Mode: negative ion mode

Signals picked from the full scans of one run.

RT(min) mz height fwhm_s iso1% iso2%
4.65 349.203 6.1e4 60 - -
4.65 154.088 5.3e4 7 - -
4.65 277.074 5.0e4 27 - -
4.65 409.109 4.7e4 13 - -
4.65 305.033 4.6e4 12 - -
4.65 364.059 4.6e4 45 - -
4.65 114.936 4.2e4 13 - -
4.67 171.103 7.5e4 90 - -
4.67 116.986 7.1e4 7 - -
4.67 134.047 4.6e4 24 - -
4.67 109.041 4.0e4 7 - -
4.70 421.080 2.5e5 51 - -
4.70 432.119 1.3e5 54 - -
4.70 436.055 7.3e4 11 - -
4.70 652.106 5.7e4 35 - -
4.70 764.569 5.2e4 10 - -
4.70 434.063 5.2e4 56 - -
4.70 123.057 4.2e4 10 - -
4.70 439.055 4.1e4 28 - -
4.70 897.124 3.9e4 6 - -
4.72 430.045 5.6e4 34 - -
4.72 467.052 5.4e4 38 - -
4.72 409.051 4.6e4 48 - -
4.72 709.074 1.1e5 25 - -
4.72 172.002 4.7e4 16 - -
4.72 129.059 4.0e4 7 - -
4.75 653.102 2.0e5 39 - -
4.75 325.005 5.8e4 24 - -
4.77 345.064 1.9e5 55 - -
4.77 420.060 1.6e5 30 - -
4.77 396.051 1.0e5 40 - -
4.77 266.067 9.4e4 40 - -
4.77 116.986 6.3e4 12 - -
4.77 425.075 6.0e4 48 - -
4.77 418.081 6.0e4 15 - -
4.77 88.041 5.4e4 16 - -
4.77 436.092 5.3e4 38 - -
4.77 85.004 4.9e4 6 - -
4.77 351.219 4.8e4 51 - -
4.77 96.009 4.1e4 16 - -
4.77 453.107 4.0e4 36 - -
4.80 842.161 7.6e4 43 - -
4.80 654.106 6.3e4 29 38 -
4.80 142.051 5.4e4 25 - -
4.80 129.015 4.9e4 10 - -
4.82 411.085 3.1e5 53 - -
4.82 346.059 2.8e5 31 - -
4.82 378.049 5.7e4 3 - -
4.84 93.035 5.8e4 66 - -
4.84 185.082 4.4e4 15 - -
4.84 145.051 4.0e4 22 - -
4.87 105.019 3.5e5 173 - -
4.87 130.051 1.4e5 54 - -
4.87 428.069 7.5e4 29 - -
4.87 143.035 7.3e4 51 - -
4.87 112.040 4.9e4 29 - -
4.87 272.041 4.8e4 44 - -
4.87 407.101 4.6e4 21 - -
4.87 191.011 4.5e4 6 - -
4.87 206.031 4.3e4 15 - -
4.87 318.047 4.2e4 9 - -
4.89 409.109 4.8e4 36 - -
4.89 130.087 3.8e5 6 - -
4.89 259.066 2.2e5 33 - -
4.89 109.041 5.7e4 35 - -
4.89 154.088 5.6e4 63 - -
4.89 347.063 4.5e4 24 - -
4.92 841.158 2.3e5 46 - -
4.92 371.975 6.6e4 35 - -
4.92 125.025 4.7e4 59 - -
4.94 98.025 1.9e5 122 - -
4.94 91.040 9.2e4 27 - -
4.94 145.010 7.0e4 29 - -
4.94 88.041 4.9e4 44 - -
4.94 215.057 4.2e4 35 - -
4.99 305.069 1.2e5 20 - -
4.99 406.068 1.1e5 3 - -
4.99 376.070 1.0e5 5 - -
4.99 453.071 4.9e4 13 - -
4.99 157.015 4.9e4 33 - -
4.99 191.028 4.7e4 9 - -
5.01 293.998 5.5e4 67 - -
5.02 345.028 5.7e5 56 10 -
5.02 405.049 3.1e5 39 - -
5.02 372.972 2.0e5 41 16 -
5.02 840.161 1.2e5 40 - -
5.02 344.032 1.2e5 43 - -
5.02 551.106 1.1e5 38 29 -
5.02 447.096 8.8e4 59 - -
5.02 915.192 8.0e4 39 - -
5.02 404.053 6.9e4 18 - -
5.02 219.051 6.5e4 39 - -
5.02 288.976 6.2e4 29 - -
5.02 123.057 5.4e4 53 - -
5.02 316.068 5.2e4 14 - -
5.02 82.030 5.2e4 39 - -
5.02 900.179 4.5e4 14 - -
5.02 257.031 4.5e4 27 - -
5.02 287.005 4.4e4 6 - -
5.02 137.036 4.3e4 15 - -
